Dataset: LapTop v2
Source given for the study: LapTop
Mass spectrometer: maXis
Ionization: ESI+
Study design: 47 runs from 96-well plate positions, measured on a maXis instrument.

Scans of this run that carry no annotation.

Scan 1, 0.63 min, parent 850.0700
| m/z | rel. int. |
|---|---|
| 807.9953 | 100 |
| 809.0026 | 33 |
| 543.9590 | 23 |
| 690.2180 | 19 |
| 310.9897 | 14 |
| 329.0128 | 14 |
| 417.9448 | 14 |
| 294.9033 | 14 |
| 380.3938 | 13 |
| 406.4707 | 12 |
| 583.9869 | 12 |
| 295.9321 | 12 |
| 327.1506 | 12 |
| 397.9243 | 12 |
| 694.0319 | 12 |
| 175.9890 | 12 |
| 93.8927 | 11 |
| 237.9665 | 11 |
| 259.1203 | 11 |
| 321.9631 | 11 |
| 389.0057 | 11 |
| 419.0351 | 11 |
| 444.0710 | 11 |
| 152.0462 | 11 |
| 238.9799 | 11 |
| 247.0989 | 10 |
| 319.9325 | 10 |
| 419.8904 | 10 |

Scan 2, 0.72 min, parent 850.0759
| m/z | rel. int. |
|---|---|
| 807.9973 | 100 |
| 675.9775 | 18 |
| 349.9763 | 16 |
| 356.0965 | 16 |
| 207.0636 | 15 |
| 457.7779 | 15 |
| 239.1029 | 15 |
| 510.5327 | 15 |
| 344.9424 | 15 |
| 374.9445 | 15 |
| 459.0339 | 15 |
| 655.9715 | 15 |
| 166.9245 | 14 |
| 342.1412 | 14 |
| 359.9637 | 14 |
| 379.1112 | 14 |
| 492.3825 | 14 |
| 604.5380 | 14 |
| 101.9694 | 14 |
| 460.0229 | 14 |
| 480.0087 | 14 |
| 543.9564 | 14 |
| 597.6343 | 14 |
| 219.0298 | 13 |
| 243.8121 | 13 |
| 111.9855 | 13 |
| 269.1062 | 13 |
| 418.0710 | 13 |

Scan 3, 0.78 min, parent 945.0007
| m/z | rel. int. |
|---|---|
| 237.8192 | 100 |
| 880.2874 | 94 |
| 657.5176 | 92 |
| 356.0025 | 87 |
| 371.9089 | 84 |
| 395.9591 | 81 |
| 431.1380 | 78 |
| 742.4918 | 75 |
| 313.0833 | 73 |
| 941.5341 | 70 |
| 627.1190 | 68 |
| 711.0936 | 68 |
| 404.9966 | 67 |
| 631.0193 | 67 |
| 660.1719 | 67 |
| 244.0822 | 65 |
| 897.0283 | 65 |
| 369.1184 | 64 |
| 481.6525 | 62 |
| 532.1215 | 62 |
| 637.6003 | 62 |
| 400.9328 | 60 |
| 644.5335 | 60 |
| 842.9603 | 60 |
| 504.1319 | 59 |
| 766.1292 | 59 |
| 579.0402 | 57 |
| 852.1539 | 56 |

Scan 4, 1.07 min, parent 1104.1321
| m/z | rel. int. |
|---|---|
| 183.0992 | 100 |
| 142.0592 | 17 |
| 185.0912 | 14 |
| 181.0819 | 13 |
| 232.9559 | 11 |
| 323.0807 | 10 |
| 235.0488 | 10 |
| 708.7777 | 10 |
| 212.0608 | 9 |
| 183.0616 | 9 |
| 263.0950 | 9 |
| 792.9449 | 9 |
| 698.8595 | 8 |
| 918.9650 | 8 |
| 218.0917 | 8 |
| 237.0806 | 8 |
| 251.0910 | 8 |
| 354.0764 | 8 |
| 362.0499 | 8 |
| 414.9820 | 8 |
| 468.8894 | 8 |
| 509.4948 | 8 |
| 528.9561 | 8 |
| 178.7952 | 7 |
| 181.0432 | 7 |
| 223.0861 | 7 |
| 734.4502 | 7 |
| 719.7365 | 7 |

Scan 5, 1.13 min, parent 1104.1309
| m/z | rel. int. |
|---|---|
| 183.0987 | 100 |
| 943.9966 | 22 |
| 184.1056 | 18 |
| 549.1637 | 13 |
| 431.0755 | 12 |
| 847.3298 | 12 |
| 185.0795 | 12 |
| 722.6519 | 12 |
| 61.9983 | 11 |
| 109.8699 | 11 |
| 135.0031 | 11 |
| 181.0798 | 10 |
| 459.9624 | 10 |
| 497.3052 | 10 |
| 503.0870 | 10 |
| 720.4031 | 10 |
| 182.0700 | 10 |
| 225.1013 | 10 |
| 419.0141 | 10 |
| 745.9412 | 10 |
| 89.8689 | 9 |
| 1041.8169 | 9 |
| 898.8923 | 9 |
| 369.3205 | 9 |
| 519.1545 | 9 |
| 757.3576 | 9 |
| 193.0829 | 8 |
| 651.8942 | 8 |

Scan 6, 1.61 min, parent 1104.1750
| m/z | rel. int. |
|---|---|
| 183.0990 | 100 |
| 943.9957 | 23 |
| 184.1014 | 20 |
| 181.0836 | 16 |
| 165.0913 | 11 |
| 113.1287 | 10 |
| 91.9660 | 10 |
| 162.9021 | 9 |
| 945.0161 | 8 |
| 933.5621 | 8 |
| 185.1103 | 8 |
| 845.3452 | 8 |
| 339.1163 | 7 |
| 269.1284 | 6 |
| 223.1037 | 6 |
| 832.0361 | 6 |
| 945.1790 | 6 |
| 739.0159 | 6 |
| 1039.9175 | 5 |
| 635.7126 | 5 |
| 721.1769 | 5 |
| 50.9525 | 5 |
| 150.1978 | 5 |
| 900.6218 | 5 |
| 945.9555 | 5 |
| 854.0053 | 4 |
| 993.0477 | 4 |
| 1023.9854 | 4 |

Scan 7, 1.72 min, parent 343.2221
| m/z | rel. int. |
|---|---|
| 183.0993 | 100 |
| 109.0418 | 15 |
| 181.0815 | 12 |
| 184.1043 | 12 |
| 119.0483 | 10 |
| 123.0454 | 10 |
| 148.9186 | 9 |
| 171.0109 | 9 |
| 197.0125 | 8 |
| 183.0587 | 7 |
| 272.0397 | 7 |
| 105.0332 | 7 |
| 276.0196 | 7 |
| 165.0866 | 7 |
| 86.9928 | 7 |
| 110.0408 | 6 |
| 182.9564 | 6 |
| 326.8120 | 6 |
| 211.0973 | 6 |
| 230.0388 | 6 |
| 68.9769 | 6 |
| 133.8315 | 6 |
| 147.0076 | 5 |
| 341.2509 | 5 |
| 137.9928 | 5 |
| 185.0524 | 5 |
| 279.0309 | 4 |

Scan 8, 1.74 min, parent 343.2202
| m/z | rel. int. |
|---|---|
| 183.0999 | 100 |
| 184.1030 | 18 |
| 181.0822 | 14 |
| 165.0929 | 12 |
| 105.0345 | 7 |
| 140.0420 | 7 |
| 166.0927 | 7 |
| 180.0122 | 7 |
| 115.0169 | 6 |
| 181.0543 | 6 |
| 185.0713 | 6 |
| 163.0731 | 6 |
| 179.0477 | 6 |
| 265.1242 | 6 |
| 109.0605 | 5 |
| 106.0413 | 5 |
| 118.0220 | 5 |
| 170.9692 | 5 |
| 176.9861 | 5 |
| 155.0373 | 5 |
| 185.1065 | 5 |
| 99.0010 | 5 |
| 112.0841 | 4 |
| 131.9788 | 4 |

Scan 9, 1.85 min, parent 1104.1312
| m/z | rel. int. |
|---|---|
| 183.0991 | 100 |
| 184.1047 | 13 |
| 185.1039 | 12 |
| 251.0781 | 9 |
| 554.9152 | 9 |
| 943.9889 | 9 |
| 178.1973 | 8 |
| 501.1663 | 8 |
| 663.3835 | 8 |
| 106.8929 | 7 |
| 71.0217 | 7 |
| 245.1175 | 7 |
| 265.1017 | 7 |
| 855.9824 | 7 |
| 175.0287 | 7 |
| 187.0896 | 7 |
| 275.0855 | 7 |
| 369.1179 | 7 |
| 138.1798 | 7 |
| 182.1129 | 7 |
| 257.1518 | 7 |
| 1022.9294 | 6 |
| 181.0850 | 6 |
| 467.1853 | 6 |
| 323.1126 | 6 |
| 745.3328 | 6 |
| 184.0313 | 6 |
| 741.9056 | 6 |

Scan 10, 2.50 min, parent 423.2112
| m/z | rel. int. |
|---|---|
| 223.0936 | 100 |
| 225.1087 | 67 |
| 139.0400 | 51 |
| 161.0590 | 24 |
| 123.0434 | 21 |
| 224.0957 | 15 |
| 226.1128 | 13 |
| 111.0443 | 13 |
| 205.0802 | 13 |
| 147.0434 | 11 |
| 179.0754 | 10 |
| 195.1077 | 10 |
| 249.0808 | 9 |
| 165.0583 | 9 |
| 268.0754 | 9 |
| 283.0912 | 8 |
| 227.1193 | 8 |
| 167.0345 | 8 |
| 274.0882 | 8 |
| 103.9262 | 8 |
| 121.0264 | 8 |
| 149.0568 | 8 |
| 207.0963 | 8 |
| 259.0683 | 8 |
| 274.1360 | 8 |
| 125.1009 | 8 |
| 190.1043 | 8 |
| 221.0212 | 8 |

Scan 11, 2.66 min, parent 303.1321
| m/z | rel. int. |
|---|---|
| 137.0607 | 100 |
| 122.0361 | 94 |
| 94.0412 | 33 |
| 138.0653 | 28 |
| 181.0641 | 23 |
| 153.0716 | 21 |
| 152.0615 | 13 |
| 123.0406 | 10 |
| 169.0638 | 9 |
| 170.0680 | 9 |
| 197.0619 | 8 |
| 241.0901 | 7 |
| 168.0610 | 7 |
| 182.0723 | 7 |
| 141.0700 | 7 |
| 119.0852 | 7 |
| 213.0894 | 7 |
| 225.0623 | 6 |
| 165.0896 | 6 |
| 105.0316 | 6 |
| 155.0918 | 6 |
| 171.0824 | 6 |
| 176.0799 | 6 |
| 273.1157 | 6 |
| 101.0156 | 5 |
| 133.0711 | 5 |
| 154.0756 | 5 |
| 226.9397 | 5 |

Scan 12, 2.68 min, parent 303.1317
| m/z | rel. int. |
|---|---|
| 137.0592 | 100 |
| 122.0354 | 40 |
| 94.0433 | 19 |
| 153.0677 | 19 |
| 152.0621 | 15 |
| 181.0655 | 15 |
| 170.0693 | 14 |
| 180.0581 | 9 |
| 138.0619 | 9 |
| 171.0939 | 9 |
| 169.0661 | 8 |
| 193.0632 | 8 |
| 183.0646 | 7 |
| 215.0623 | 6 |
| 119.0851 | 6 |
| 147.0460 | 6 |
| 139.0215 | 6 |
| 115.0573 | 6 |
| 63.9996 | 5 |
| 117.0324 | 5 |
| 123.0430 | 5 |
| 135.0373 | 5 |
| 207.1087 | 5 |
| 211.0769 | 5 |
| 139.0436 | 5 |
| 139.9172 | 5 |
| 110.0386 | 5 |
| 154.0821 | 5 |

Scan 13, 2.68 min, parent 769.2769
| m/z | rel. int. |
|---|---|
| 139.0404 | 100 |
| 291.0873 | 69 |
| 185.0804 | 48 |
| 123.0446 | 43 |
| 147.0428 | 33 |
| 165.0546 | 32 |
| 207.0656 | 24 |
| 161.0592 | 10 |
| 170.0558 | 10 |
| 179.0698 | 10 |
| 292.0909 | 9 |
| 186.0861 | 8 |
| 181.0479 | 8 |
| 249.0752 | 8 |
| 273.0784 | 8 |
| 169.0521 | 8 |
| 151.0387 | 8 |
| 231.0673 | 7 |
| 235.1022 | 7 |
| 293.0953 | 7 |
| 208.0722 | 7 |
| 153.0582 | 7 |
| 311.1084 | 6 |
| 189.0560 | 6 |
| 194.0544 | 6 |
| 166.0580 | 6 |
| 225.0890 | 6 |
| 163.0402 | 5 |

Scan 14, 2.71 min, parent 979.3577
| m/z | rel. int. |
|---|---|
| 501.1557 | 100 |
| 502.1589 | 27 |
| 503.1607 | 13 |
| 185.0806 | 4 |

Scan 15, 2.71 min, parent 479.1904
| m/z | rel. int. |
|---|---|
| 251.1271 | 100 |
| 178.0623 | 77 |
| 194.0572 | 71 |
| 170.0574 | 51 |
| 167.0714 | 48 |
| 153.0543 | 46 |
| 251.0933 | 45 |
| 135.0441 | 44 |
| 197.0806 | 36 |
| 182.0577 | 34 |
| 252.1272 | 33 |
| 209.0802 | 30 |
| 263.0911 | 30 |
| 137.0572 | 25 |
| 107.0511 | 23 |
| 125.0603 | 22 |
| 139.0724 | 22 |
| 281.1247 | 20 |
| 166.0596 | 20 |
| 185.0795 | 20 |
| 204.0764 | 19 |
| 169.0514 | 19 |
| 185.1089 | 18 |
| 181.0854 | 18 |
| 267.1216 | 18 |
| 164.0421 | 18 |
| 191.0681 | 17 |
| 177.0529 | 17 |

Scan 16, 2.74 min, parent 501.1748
| m/z | rel. int. |
|---|---|
| 241.1386 | 100 |
| 137.0590 | 61 |
| 471.1157 | 55 |
| 283.1514 | 46 |
| 486.1242 | 46 |
| 317.0855 | 42 |
| 185.0848 | 34 |
| 109.0625 | 34 |
| 153.0582 | 34 |
| 173.0451 | 31 |
| 455.1176 | 30 |
| 411.1208 | 27 |
| 192.0408 | 26 |
| 281.1378 | 25 |
| 301.0869 | 24 |
| 154.0607 | 23 |
| 267.0476 | 23 |
| 105.0667 | 23 |
| 283.0627 | 23 |
| 272.0887 | 23 |
| 406.7261 | 22 |
| 139.0379 | 21 |
| 191.0322 | 21 |
| 260.0327 | 21 |
| 140.0803 | 20 |
| 152.9922 | 20 |
| 169.0549 | 20 |
| 246.8326 | 20 |

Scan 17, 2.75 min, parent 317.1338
| m/z | rel. int. |
|---|---|
| 182.0567 | 100 |
| 194.0561 | 59 |
| 197.0800 | 42 |
| 179.0347 | 41 |
| 178.0625 | 35 |
| 152.0488 | 32 |
| 167.0347 | 27 |
| 167.0719 | 25 |
| 151.0392 | 24 |
| 163.0385 | 23 |
| 181.0860 | 23 |
| 170.0594 | 22 |
| 209.0798 | 21 |
| 220.0742 | 21 |
| 205.0474 | 21 |
| 139.0401 | 20 |
| 193.0513 | 17 |
| 165.0580 | 17 |
| 204.0772 | 17 |
| 177.0551 | 17 |
| 133.0295 | 17 |
| 180.0413 | 17 |
| 166.0657 | 16 |
| 189.0551 | 16 |
| 103.0518 | 15 |
| 127.0395 | 15 |
| 136.0482 | 15 |
| 235.0970 | 15 |

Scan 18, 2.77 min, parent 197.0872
| m/z | rel. int. |
|---|---|
| 151.0388 | 100 |
| 108.0195 | 34 |
| 182.0553 | 30 |
| 152.0419 | 22 |
| 126.1663 | 16 |
| 107.0161 | 15 |
| 125.0452 | 15 |
| 134.0477 | 15 |
| 155.0990 | 14 |
| 117.0732 | 14 |
| 95.0532 | 13 |
| 140.0493 | 13 |
| 58.9763 | 13 |
| 107.9377 | 13 |
| 153.0528 | 13 |
| 103.0604 | 13 |
| 49.0011 | 12 |
| 141.0627 | 12 |
| 117.8686 | 12 |
| 156.9645 | 12 |
| 93.0676 | 12 |
| 96.0221 | 12 |
| 138.0160 | 12 |
| 106.0596 | 12 |
| 123.0455 | 12 |
| 105.0666 | 11 |
| 165.0179 | 11 |
| 136.0142 | 11 |

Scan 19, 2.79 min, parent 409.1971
| m/z | rel. int. |
|---|---|
| 209.0776 | 100 |
| 278.1561 | 54 |
| 391.1899 | 35 |
| 124.0399 | 35 |
| 249.1172 | 33 |
| 201.0691 | 28 |
| 192.0808 | 28 |
| 242.1468 | 27 |
| 227.0714 | 27 |
| 227.1223 | 27 |
| 167.0320 | 27 |
| 123.0585 | 26 |
| 177.0654 | 26 |
| 234.0919 | 26 |
| 303.9869 | 26 |
| 407.2589 | 26 |
| 237.0932 | 25 |
| 223.1509 | 25 |
| 124.9986 | 24 |
| 363.1586 | 24 |
| 121.0221 | 23 |
| 225.0323 | 23 |
| 241.1384 | 23 |
| 389.1811 | 23 |
| 243.0524 | 23 |
| 246.0677 | 23 |
| 174.0747 | 22 |
| 385.0572 | 22 |

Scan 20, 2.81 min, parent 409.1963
| m/z | rel. int. |
|---|---|
| 124.0372 | 100 |
| 276.1489 | 97 |
| 278.1641 | 80 |
| 260.1442 | 54 |
| 136.0588 | 53 |
| 154.9109 | 49 |
| 241.1401 | 47 |
| 209.0773 | 42 |
| 83.1159 | 37 |
| 115.0552 | 37 |
| 191.1449 | 36 |
| 181.0943 | 35 |
| 251.1251 | 35 |
| 394.6730 | 35 |
| 129.0733 | 34 |
| 136.0862 | 34 |
| 158.0752 | 34 |
| 153.0922 | 34 |
| 97.0302 | 33 |
| 125.0038 | 33 |
| 279.0307 | 33 |
| 281.0873 | 33 |
| 320.9924 | 33 |
| 185.0414 | 32 |
| 176.1088 | 32 |
| 181.0114 | 32 |
| 98.9832 | 31 |
| 151.0450 | 31 |

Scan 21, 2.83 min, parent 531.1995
| m/z | rel. int. |
|---|---|
| 167.0654 | 100 |
| 279.1204 | 72 |
| 385.1599 | 63 |
| 211.0734 | 60 |
| 229.0640 | 59 |
| 283.1484 | 55 |
| 529.1801 | 54 |
| 251.1200 | 52 |
| 105.0320 | 50 |
| 158.0652 | 49 |
| 212.0806 | 49 |
| 265.1823 | 49 |
| 357.1469 | 48 |
| 258.0611 | 48 |
| 128.0428 | 47 |
| 199.0777 | 46 |
| 249.0370 | 46 |
| 289.0817 | 46 |
| 165.0691 | 45 |
| 242.1513 | 45 |
| 218.0854 | 45 |
| 91.0698 | 44 |
| 181.0536 | 42 |
| 329.8601 | 42 |
| 143.0299 | 41 |
| 297.1881 | 41 |
| 351.1451 | 41 |
| 167.0851 | 39 |

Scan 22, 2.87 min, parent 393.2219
| m/z | rel. int. |
|---|---|
| 149.0255 | 100 |
| 209.0810 | 86 |
| 123.0443 | 48 |
| 179.0678 | 36 |
| 271.0955 | 35 |
| 163.1710 | 32 |
| 255.0625 | 32 |
| 140.0562 | 32 |
| 119.0843 | 31 |
| 169.8528 | 30 |
| 149.0568 | 30 |
| 299.1246 | 30 |
| 143.0869 | 29 |
| 92.9583 | 29 |
| 98.9475 | 28 |
| 141.0674 | 28 |
| 89.8857 | 28 |
| 155.0322 | 28 |
| 251.1201 | 28 |
| 84.9662 | 27 |
| 207.0928 | 27 |
| 131.0878 | 26 |
| 183.0880 | 26 |
| 190.0905 | 26 |
| 221.0733 | 26 |
| 122.0326 | 26 |
| 147.0402 | 26 |
| 152.0457 | 26 |

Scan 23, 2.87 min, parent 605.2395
| m/z | rel. int. |
|---|---|
| 409.1781 | 100 |
| 181.0434 | 64 |
| 325.1658 | 57 |
| 421.1694 | 54 |
| 305.1339 | 53 |
| 429.1528 | 52 |
| 196.0922 | 51 |
| 205.0566 | 50 |
| 211.0855 | 49 |
| 58.9458 | 48 |
| 323.1327 | 48 |
| 123.1159 | 47 |
| 243.0542 | 47 |
| 155.0470 | 45 |
| 265.1458 | 45 |
| 311.1415 | 44 |
| 603.1984 | 43 |
| 141.0462 | 43 |
| 321.1197 | 41 |
| 323.1388 | 41 |
| 392.6527 | 41 |
| 151.0347 | 40 |
| 269.1574 | 40 |
| 270.1501 | 40 |
| 148.0727 | 40 |
| 177.0600 | 40 |
| 200.0496 | 40 |
| 218.0794 | 40 |

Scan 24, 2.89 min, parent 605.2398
| m/z | rel. int. |
|---|---|
| 409.1910 | 100 |
| 205.0449 | 94 |
| 265.1420 | 85 |
| 365.0846 | 82 |
| 181.0476 | 79 |
| 297.1639 | 77 |
| 325.1993 | 75 |
| 447.1856 | 72 |
| 351.1813 | 66 |
| 167.0684 | 65 |
| 183.0019 | 65 |
| 206.0511 | 62 |
| 590.1862 | 62 |
| 168.0692 | 57 |
| 160.9963 | 55 |
| 147.0870 | 54 |
| 219.0613 | 54 |
| 361.0771 | 54 |
| 454.0820 | 54 |
| 236.0125 | 53 |
| 401.0549 | 53 |
| 521.5759 | 53 |
| 101.0154 | 51 |
| 317.2905 | 51 |
| 149.0565 | 50 |
| 330.7418 | 50 |
| 338.1057 | 50 |
| 121.0614 | 49 |

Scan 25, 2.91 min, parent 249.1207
| m/z | rel. int. |
|---|---|
| 141.0690 | 100 |
| 115.0554 | 86 |
| 128.0610 | 66 |
| 170.0732 | 48 |
| 157.0643 | 40 |
| 144.0570 | 38 |
| 129.0688 | 36 |
| 116.0621 | 34 |
| 173.0583 | 26 |
| 131.0481 | 25 |
| 132.0583 | 24 |
| 161.0574 | 24 |
| 142.0756 | 19 |
| 156.0643 | 19 |
| 171.0794 | 19 |
| 187.0716 | 19 |
| 169.0641 | 18 |
| 119.0850 | 18 |
| 104.0546 | 17 |
| 145.0602 | 17 |
| 171.0439 | 17 |
| 186.0625 | 16 |
| 155.0761 | 16 |
| 140.0596 | 15 |
| 155.0507 | 15 |
| 180.0307 | 15 |
| 146.0724 | 14 |
| 170.1068 | 14 |

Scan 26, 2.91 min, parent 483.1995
| m/z | rel. int. |
|---|---|
| 267.1556 | 100 |
| 481.2588 | 94 |
| 283.1529 | 79 |
| 297.1651 | 77 |
| 267.1036 | 62 |
| 265.1392 | 60 |
| 237.1136 | 58 |
| 179.0775 | 57 |
| 297.1291 | 57 |
| 295.1156 | 57 |
| 281.1367 | 56 |
| 335.0880 | 54 |
| 223.0934 | 53 |
| 279.1276 | 51 |
| 250.0577 | 50 |
| 299.1450 | 48 |
| 223.0735 | 48 |
| 268.1515 | 47 |
| 239.1229 | 45 |
| 283.1158 | 40 |
| 191.0336 | 39 |
| 282.0877 | 39 |
| 295.1508 | 39 |
| 147.0580 | 38 |
| 147.0339 | 37 |
| 299.0797 | 37 |
| 157.0218 | 36 |
| 164.0460 | 36 |

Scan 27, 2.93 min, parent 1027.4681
| m/z | rel. int. |
|---|---|
| 265.1432 | 100 |
| 249.1130 | 28 |
| 247.1319 | 26 |
| 266.1450 | 18 |
| 193.0850 | 17 |
| 217.1217 | 11 |
| 187.1117 | 10 |
| 199.1115 | 8 |
| 250.1122 | 7 |
| 111.0443 | 7 |
| 467.1856 | 7 |
| 145.1020 | 6 |
| 155.1049 | 6 |
| 201.1272 | 6 |
| 267.1475 | 5 |
| 159.0798 | 5 |
| 248.1369 | 5 |
| 445.2035 | 5 |
| 175.0770 | 4 |
| 194.0883 | 4 |
| 579.1649 | 4 |
| 174.1009 | 4 |

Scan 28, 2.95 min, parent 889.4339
| m/z | rel. int. |
|---|---|
| 265.1432 | 100 |
| 247.1328 | 25 |
| 193.0859 | 17 |
| 266.1482 | 16 |
| 217.1243 | 12 |
| 229.1196 | 11 |
| 159.0809 | 8 |
| 199.1105 | 7 |
| 147.0783 | 6 |
| 187.1110 | 6 |
| 175.0780 | 5 |
| 556.8882 | 5 |
| 145.1006 | 5 |
| 111.0451 | 5 |
| 189.0897 | 5 |
| 249.1096 | 5 |
| 194.0972 | 5 |
| 137.0591 | 4 |
| 181.0476 | 4 |
| 605.2231 | 4 |
| 219.1304 | 4 |
| 230.1269 | 4 |
| 467.1862 | 4 |
| 95.0457 | 4 |

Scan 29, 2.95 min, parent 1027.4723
| m/z | rel. int. |
|---|---|
| 265.1427 | 100 |
| 249.1098 | 28 |
| 247.1337 | 17 |
| 266.1474 | 16 |
| 193.0851 | 11 |
| 250.1189 | 7 |
| 447.1860 | 7 |
| 229.1224 | 7 |
| 580.1742 | 6 |
| 111.0457 | 6 |
| 235.1350 | 6 |
| 145.1017 | 6 |
| 201.1293 | 5 |
| 159.0803 | 4 |
| 579.1713 | 4 |
| 175.0771 | 4 |

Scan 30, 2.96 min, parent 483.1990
| m/z | rel. int. |
|---|---|
| 137.0600 | 100 |
| 481.2639 | 79 |
| 223.0944 | 70 |
| 283.1527 | 61 |
| 225.1053 | 56 |
| 184.0742 | 53 |
| 281.1346 | 53 |
| 239.1261 | 47 |
| 265.1364 | 47 |
| 335.0977 | 42 |
| 53.9522 | 41 |
| 297.1598 | 39 |
| 267.1946 | 35 |
| 275.0620 | 35 |
| 297.1220 | 35 |
| 320.0986 | 35 |
| 162.0730 | 34 |
| 192.9941 | 34 |
| 203.0846 | 34 |
| 279.1236 | 34 |
| 280.1079 | 34 |
| 125.0586 | 33 |
| 129.0800 | 33 |
| 122.0942 | 32 |
| 285.1071 | 32 |
| 205.0629 | 31 |
| 229.1256 | 31 |
| 192.0367 | 31 |
